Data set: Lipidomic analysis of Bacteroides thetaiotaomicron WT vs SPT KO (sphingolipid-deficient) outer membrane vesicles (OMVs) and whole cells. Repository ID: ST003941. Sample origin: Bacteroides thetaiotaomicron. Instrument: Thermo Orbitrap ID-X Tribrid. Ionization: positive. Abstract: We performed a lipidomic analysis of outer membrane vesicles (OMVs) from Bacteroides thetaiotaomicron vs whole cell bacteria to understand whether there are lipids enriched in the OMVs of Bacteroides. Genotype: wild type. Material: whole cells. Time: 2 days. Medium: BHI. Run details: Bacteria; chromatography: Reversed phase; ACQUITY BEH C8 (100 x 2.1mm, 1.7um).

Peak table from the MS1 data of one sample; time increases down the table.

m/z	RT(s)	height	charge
814.771	825	5.8e4	-
763.774	826	6.4e4	-
590.827	827	1.1e5	-
426.856	827	5.2e4	-
559.811	827	7.7e4	-
659.287	828	7.9e4	-
534.858	828	5.6e4	-
497.841	829	1.1e5	-
305.912	830	7.2e4	-
226.952	830	6.4e4	-
695.786	830	6.0e4	-
434.882	830	9.1e4	-
322.898	830	7.0e4	-
601.799	831	5.7e4	-
435.870	831	8.3e4	-
565.828	832	7.1e4	-
262.923	833	6.9e4	-
1271.973	833	5.8e4	-
539.829	834	5.6e4	-
367.883	836	8.9e4	-
341.883	836	6.1e4	-
409.871	837	5.3e4	-
669.787	838	5.2e4	-
471.841	838	1.0e5	-
226.180	839	8.3e4	-
273.896	839	5.7e4	-
1287.020	841	7.6e4	1
1276.353	842	5.7e4	-
1277.354	842	8.3e4	1
299.895	843	1.1e5	-
1257.957	844	6.7e4	1
403.854	845	8.3e4	-
1243.941	845	5.7e4	1
533.812	846	5.5e4	-
429.853	846	1.3e5	-
1273.004	847	9.2e4	-
316.885	847	5.1e4	-
420.844	849	5.7e4	-
446.843	850	7.6e4	-
1274.008	851	7.5e4	-
576.801	851	6.0e4	-
277.950	851	6.9e4	-
231.908	852	2.0e5	-
245.923	852	1.3e5	-
508.814	852	9.6e4	-
393.892	852	9.4e4	-
407.908	852	6.2e4	-
410.882	852	5.7e4	-
280.924	852	5.5e4	-
460.859	852	5.1e4	-
263.934	852	1.6e5	-
443.869	852	1.1e5	-
249.918	852	8.1e4	-
522.829	852	6.9e4	-
375.882	853	1.5e5	-
361.866	853	1.3e5	-
379.876	853	7.9e4	-
519.855	853	7.1e4	-
389.897	853	6.6e4	-
491.824	853	2.1e5	1
505.839	853	1.8e5	-
465.824	853	9.5e4	-
621.782	853	9.3e4	-
595.782	853	5.4e4	-
663.770	853	5.1e4	-
232.928	854	1.3e5	-
479.840	854	6.7e4	-
573.827	854	5.9e4	-
454.851	854	5.1e4	-
426.879	854	3.1e5	1
440.894	854	2.0e5	-
542.821	854	1.5e5	1
672.779	854	1.1e5	-
734.749	854	9.9e4	-
635.798	854	7.7e4	-
609.798	854	5.9e4	-
373.910	854	5.2e4	-
604.791	855	2.2e5	-
1258.989	855	8.2e4	-
776.738	855	5.2e4	-
556.837	855	1.8e5	1
390.917	855	1.3e5	-
274.975	855	1.1e5	-
492.842	855	7.3e4	-
506.858	855	5.7e4	-
864.707	855	5.6e4	-
330.896	855	5.4e4	-
362.885	855	1.6e5	-
386.864	855	1.3e5	-
530.837	855	1.3e5	-
708.750	855	6.4e4	-
802.737	855	6.0e4	-
448.834	856	3.2e5	-
618.807	856	2.4e5	1
386.923	856	2.4e5	1
376.902	856	2.2e5	-
748.765	856	1.3e5	-
646.780	856	1.1e5	-
660.795	856	9.1e4	-
686.795	856	7.9e4	-
